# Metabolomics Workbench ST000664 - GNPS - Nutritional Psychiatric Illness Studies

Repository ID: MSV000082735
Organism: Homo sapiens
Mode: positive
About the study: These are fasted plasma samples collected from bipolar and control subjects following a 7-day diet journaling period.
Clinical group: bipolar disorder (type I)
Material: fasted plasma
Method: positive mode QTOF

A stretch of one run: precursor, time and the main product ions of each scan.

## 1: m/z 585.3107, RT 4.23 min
(116.970, 7.0) (195.036, 100.0) (524.963, 3.0) (585.317, 19.8)

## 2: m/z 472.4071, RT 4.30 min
(59.063, 50.7) (59.089, 2.4) (100.113, 1.5) (175.133, 8.1) (195.035, 8.6) (351.246, 5.7) (351.264, 10.8) (352.252, 6.5) (352.265, 14.4) (409.403, 19.4) (412.023, 12.5) (413.257, 22.6) (413.277, 25.7) (472.413, 100.0)

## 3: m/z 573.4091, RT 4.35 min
(59.062, 22.3) (195.034, 16.9) (237.083, 5.2) (279.081, 3.4) (425.224, 5.6) (515.282, 3.1) (556.458, 1.6) (573.405, 100.0)

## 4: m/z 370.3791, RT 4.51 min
(59.063, 100.0) (195.033, 2.3) (232.982, 2.9) (312.330, 4.3) (324.315, 2.3) (325.329, 31.8) (335.322, 2.8) (353.310, 2.4) (353.337, 5.7) (370.382, 79.8)

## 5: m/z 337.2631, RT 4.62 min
(59.063, 16.9) (59.072, 6.5) (201.044, 56.0) (216.947, 4.2) (277.025, 9.4) (277.187, 18.8) (279.094, 100.0) (295.034, 14.5) (319.222, 20.2) (337.265, 7.8)

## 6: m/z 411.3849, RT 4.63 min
(67.056, 2.8) (74.062, 6.1) (109.102, 20.3) (127.112, 3.3) (149.021, 4.0) (149.134, 2.7) (150.023, 2.9) (217.018, 100.0) (303.306, 6.7) (321.319, 12.6) (338.341, 83.6) (393.378, 5.0) (394.237, 2.8) (411.386, 42.3)

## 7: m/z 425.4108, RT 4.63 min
(59.064, 3.1) (88.077, 100.0) (239.142, 6.3) (347.289, 5.0) (408.326, 5.5)

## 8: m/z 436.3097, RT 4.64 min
(149.022, 2.0) (374.272, 11.0) (376.288, 77.7) (394.298, 18.5) (419.312, 5.3) (436.309, 100.0)

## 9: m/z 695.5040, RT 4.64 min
(86.096, 1.2) (146.976, 1.2) (184.075, 1.8) (357.817, 2.5) (512.444, 27.9) (580.524, 8.3) (580.553, 5.6) (580.591, 2.4) (636.441, 37.4) (695.502, 100.0)

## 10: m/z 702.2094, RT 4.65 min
(207.031, 6.5) (223.061, 18.3) (267.001, 13.6) (281.050, 17.0) (297.084, 9.6) (341.020, 37.2) (355.071, 72.6) (364.351, 7.3) (371.104, 62.8) (415.042, 5.1) (429.091, 51.0) (445.120, 45.9) (667.170, 16.5) (702.211, 100.0)

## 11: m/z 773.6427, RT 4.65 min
(184.073, 12.7) (185.079, 2.6) (376.281, 4.3) (376.297, 7.1) (394.298, 3.0) (419.314, 3.1) (435.342, 3.9) (436.308, 100.0) (454.322, 2.3) (711.480, 2.1) (773.635, 55.0)

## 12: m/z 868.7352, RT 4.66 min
(184.071, 8.5) (265.108, 19.5) (338.343, 40.7) (427.022, 22.0) (431.402, 7.7) (531.193, 3.9) (531.252, 8.8) (531.401, 100.0) (674.530, 11.2) (764.336, 10.2) (764.369, 11.4) (810.580, 3.6) (850.583, 12.0) (868.732, 28.6)

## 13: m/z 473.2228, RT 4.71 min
(147.021, 11.5) (147.117, 3.9) (165.031, 4.6) (210.992, 3.0) (229.002, 4.4) (305.034, 5.0) (361.097, 11.1) (417.159, 100.0) (473.221, 40.2)

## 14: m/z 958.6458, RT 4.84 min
(335.176, 2.2) (509.184, 8.9) (565.245, 10.4) (621.308, 100.0) (958.637, 43.0)

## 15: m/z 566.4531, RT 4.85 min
(104.106, 6.5) (184.072, 3.6) (223.050, 11.8) (224.057, 6.3) (279.115, 5.3) (280.118, 6.7) (335.171, 3.6) (336.176, 6.2) (398.063, 5.1) (453.123, 8.6) (454.123, 13.6) (509.185, 7.4) (510.185, 59.6) (566.450, 100.0)

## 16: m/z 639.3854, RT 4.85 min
(223.051, 6.3) (272.209, 5.7) (279.114, 7.0) (280.118, 5.8) (335.177, 7.6) (336.181, 9.8) (453.123, 8.1) (454.126, 11.9) (509.185, 19.6) (510.187, 35.1) (565.247, 8.9) (566.249, 39.8) (621.309, 5.4) (622.310, 100.0)

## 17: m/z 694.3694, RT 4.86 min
(184.073, 3.9) (279.110, 2.4) (335.179, 2.5) (433.155, 2.8) (453.115, 2.6) (509.185, 12.1) (565.243, 9.8) (579.528, 31.9) (621.308, 100.0) (694.374, 29.7)

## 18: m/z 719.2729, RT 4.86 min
(86.096, 0.6) (124.999, 0.6) (184.073, 21.4) (343.112, 0.7) (367.109, 1.5) (385.107, 2.5) (463.328, 1.2) (547.119, 0.7) (659.249, 1.0) (659.272, 2.9) (661.531, 1.0) (677.269, 3.5) (701.549, 2.4) (719.277, 100.0)

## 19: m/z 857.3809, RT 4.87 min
(116.968, 2.3) (195.035, 23.1) (237.083, 100.0) (857.385, 45.4)

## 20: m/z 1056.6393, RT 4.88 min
(419.315, 3.2) (509.184, 3.0) (565.247, 7.0) (621.308, 100.0) (638.335, 32.9) (719.277, 2.4) (1056.638, 11.0)

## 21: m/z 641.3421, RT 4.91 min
(455.127, 3.0) (456.130, 2.3) (510.190, 2.1) (511.190, 9.5) (512.194, 13.8) (567.253, 5.1) (568.256, 13.5) (623.315, 4.1) (624.318, 100.0) (641.344, 14.1)

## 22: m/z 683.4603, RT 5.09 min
(59.062, 6.2) (195.038, 1.3) (253.094, 1.0) (494.386, 1.3) (623.259, 2.3) (623.321, 1.5) (666.469, 2.3) (683.458, 100.0)

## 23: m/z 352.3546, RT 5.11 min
(59.065, 7.1) (97.103, 6.0) (113.092, 4.9) (146.867, 5.6) (146.879, 11.1) (148.886, 7.5) (163.150, 11.7) (170.159, 6.0) (232.984, 78.7) (281.182, 7.7) (293.003, 86.9) (311.018, 5.4) (335.328, 19.6) (352.356, 100.0)

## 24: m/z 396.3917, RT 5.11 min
(57.072, 2.2) (59.063, 78.8) (71.087, 7.8) (101.062, 12.7) (113.131, 19.8) (119.074, 2.3) (149.024, 100.0) (249.085, 26.0) (261.147, 20.8) (379.215, 95.8) (379.312, 5.6)

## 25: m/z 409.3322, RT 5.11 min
(71.089, 6.6) (149.023, 16.0) (150.025, 12.2) (151.074, 19.9) (163.075, 15.7) (177.092, 22.3) (191.106, 6.9) (195.102, 11.6) (251.164, 7.2) (261.195, 8.7) (279.192, 9.0) (293.210, 9.9) (392.285, 14.5) (409.331, 100.0)

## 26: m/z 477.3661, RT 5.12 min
(59.063, 91.0) (279.111, 4.2) (305.037, 1.8) (335.130, 3.4) (335.173, 4.6) (417.162, 2.6) (417.175, 13.8) (417.369, 5.1) (445.359, 19.8) (460.262, 4.0) (460.292, 4.0) (477.369, 100.0)

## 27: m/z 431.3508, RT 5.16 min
(116.967, 20.6) (134.989, 2.4) (151.071, 5.8) (165.086, 6.7) (166.092, 2.0) (167.071, 8.2) (193.123, 2.2) (195.035, 78.0) (237.082, 100.0) (431.350, 85.4)

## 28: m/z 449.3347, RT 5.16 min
(59.062, 100.0) (177.089, 3.4) (179.184, 3.4) (195.035, 21.9) (197.041, 2.0) (255.089, 2.7) (373.260, 3.3) (429.387, 5.3) (429.408, 5.9) (431.397, 31.1) (449.335, 72.0)

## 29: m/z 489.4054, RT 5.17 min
(59.061, 23.3) (116.966, 3.1) (134.975, 1.4) (152.989, 2.3) (195.036, 20.0) (237.082, 37.3) (295.137, 7.7) (406.258, 3.7) (415.260, 1.2) (428.243, 6.3) (429.380, 2.5) (431.356, 16.8) (456.365, 1.3) (489.402, 100.0)

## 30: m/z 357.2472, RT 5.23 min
(59.065, 4.2) (86.096, 3.2) (104.106, 3.2) (118.920, 9.6) (162.947, 42.1) (180.955, 8.3) (184.076, 8.4) (222.019, 1.7) (236.238, 20.5) (240.034, 7.2) (264.267, 3.8) (340.358, 10.0) (348.247, 51.8) (357.252, 100.0)

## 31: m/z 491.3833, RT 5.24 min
(59.063, 83.8) (100.110, 5.3) (195.034, 2.1) (323.104, 4.8) (428.024, 7.3) (431.022, 7.3) (474.259, 5.8) (491.381, 100.0)

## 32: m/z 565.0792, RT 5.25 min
(116.968, 2.6) (195.036, 29.5) (268.949, 4.3) (310.996, 6.0) (329.008, 13.5) (353.049, 3.1) (371.055, 100.0) (565.079, 10.1)

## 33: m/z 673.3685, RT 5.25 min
(184.072, 45.9) (195.036, 82.6) (459.291, 32.6) (508.994, 80.1) (560.068, 100.0)

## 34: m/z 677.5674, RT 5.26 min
(124.999, 2.4) (184.073, 100.0) (185.076, 36.9) (186.077, 15.0) (659.538, 3.5) (675.385, 2.4)

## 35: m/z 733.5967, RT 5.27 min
(184.073, 36.4) (675.542, 100.0)

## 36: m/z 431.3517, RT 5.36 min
(116.968, 13.8) (134.978, 2.7) (151.076, 5.0) (165.057, 2.9) (165.092, 8.9) (166.095, 9.9) (167.070, 14.6) (167.099, 4.3) (193.088, 4.5) (195.036, 64.0) (207.101, 3.4) (237.082, 96.7) (371.256, 4.2) (431.350, 100.0)

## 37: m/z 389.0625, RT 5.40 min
(116.967, 27.3) (134.978, 4.2) (152.988, 2.5) (195.036, 100.0) (329.006, 2.8) (371.053, 20.4) (389.064, 7.5)

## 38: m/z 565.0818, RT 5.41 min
(116.967, 3.4) (195.036, 24.8) (268.954, 3.4) (310.998, 4.2) (329.008, 10.9) (353.040, 3.2) (371.053, 100.0) (565.077, 6.7)

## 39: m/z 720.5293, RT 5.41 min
(184.073, 6.7) (262.250, 1.2) (346.015, 1.4) (461.795, 4.0) (500.482, 8.5) (518.486, 9.1) (518.516, 3.0) (621.313, 1.4) (621.343, 11.5) (621.371, 1.4) (680.441, 2.0) (690.976, 1.5) (690.997, 3.4) (720.530, 100.0)

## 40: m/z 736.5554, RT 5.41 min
(184.074, 17.5) (678.505, 100.0)

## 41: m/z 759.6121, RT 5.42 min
(184.073, 30.9) (701.553, 100.0)

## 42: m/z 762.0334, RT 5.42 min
(184.071, 43.6) (472.774, 8.1) (540.476, 25.9) (541.489, 43.3) (617.461, 27.7) (664.474, 19.2) (701.562, 49.2) (703.524, 9.9) (703.547, 44.4) (703.584, 78.9) (703.627, 39.5) (723.536, 100.0)

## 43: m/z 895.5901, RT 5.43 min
(184.074, 17.4) (701.555, 100.0) (895.586, 19.7)

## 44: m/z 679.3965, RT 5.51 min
(59.062, 38.9) (184.073, 100.0) (185.076, 24.2) (186.076, 4.7) (340.358, 9.8) (621.347, 22.2) (677.216, 5.5)

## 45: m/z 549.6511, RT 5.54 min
(59.064, 27.8) (102.091, 5.7) (103.091, 3.5) (155.070, 10.6) (165.089, 15.3) (195.039, 4.8) (281.026, 11.4) (419.354, 3.5) (429.369, 5.9) (433.356, 3.6) (531.340, 11.8) (549.648, 100.0)

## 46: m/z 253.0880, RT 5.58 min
(59.063, 39.9) (88.937, 2.6) (114.952, 2.3) (116.968, 62.7) (134.980, 4.6) (152.990, 2.2) (195.036, 100.0) (253.089, 9.9)

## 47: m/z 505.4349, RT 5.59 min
(59.063, 100.0) (167.070, 2.1) (470.373, 4.0) (505.434, 71.5)

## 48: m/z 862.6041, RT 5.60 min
(184.074, 11.6) (804.550, 100.0) (862.603, 17.8)

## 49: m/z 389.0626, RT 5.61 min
(116.968, 26.6) (134.979, 4.4) (152.990, 2.0) (195.037, 100.0) (371.057, 19.4) (389.066, 6.0)

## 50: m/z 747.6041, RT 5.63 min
(184.074, 49.7) (689.560, 100.0) (729.586, 6.2) (747.601, 99.0)

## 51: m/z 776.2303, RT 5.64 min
(184.073, 24.2) (281.048, 11.9) (341.019, 26.1) (355.067, 48.0) (371.101, 54.1) (429.091, 25.2) (445.115, 30.2) (503.113, 14.9) (519.137, 9.1) (593.453, 46.0) (717.446, 38.0) (741.182, 10.8) (754.522, 24.5) (776.234, 100.0)

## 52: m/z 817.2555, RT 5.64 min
(59.063, 8.1) (179.111, 3.0) (184.070, 4.1) (195.034, 1.5) (219.181, 5.9) (593.453, 0.7) (711.543, 2.9) (712.556, 2.9) (758.552, 3.8) (758.593, 2.3) (759.602, 3.0) (780.590, 3.8) (800.510, 6.2) (817.254, 100.0)

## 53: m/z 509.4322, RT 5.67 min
(59.062, 48.5) (116.973, 5.3) (151.075, 6.0) (179.109, 3.7) (263.256, 3.4) (307.230, 4.9) (315.354, 11.1) (391.331, 5.5) (449.007, 16.2) (450.992, 4.4) (451.374, 45.8) (473.458, 3.0) (492.302, 6.2) (509.428, 100.0)

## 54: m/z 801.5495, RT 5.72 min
(203.143, 3.6) (219.174, 100.0) (728.460, 4.2) (784.522, 24.7) (801.547, 62.8)

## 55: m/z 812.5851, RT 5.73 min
(184.073, 16.3) (627.532, 3.9) (754.534, 100.0) (812.592, 40.2)

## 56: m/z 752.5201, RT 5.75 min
(146.982, 1.5) (184.074, 0.8) (547.470, 3.8) (569.451, 12.4) (573.522, 0.6) (693.443, 14.9) (752.515, 100.0)

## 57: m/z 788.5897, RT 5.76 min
(184.073, 14.7) (730.532, 100.0) (788.590, 19.3)

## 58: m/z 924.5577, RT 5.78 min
(184.073, 10.0) (730.534, 100.0) (806.507, 2.1) (924.559, 26.8)

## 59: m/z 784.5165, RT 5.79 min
(184.072, 34.8) (185.076, 3.3) (186.080, 4.4) (203.142, 3.8) (219.174, 100.0) (601.466, 2.1) (643.454, 2.1) (766.539, 10.1) (782.051, 4.7)

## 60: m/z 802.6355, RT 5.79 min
(203.143, 2.8) (219.175, 100.0) (220.178, 54.1) (619.472, 2.6) (729.463, 3.6) (743.461, 2.4) (785.526, 26.3)
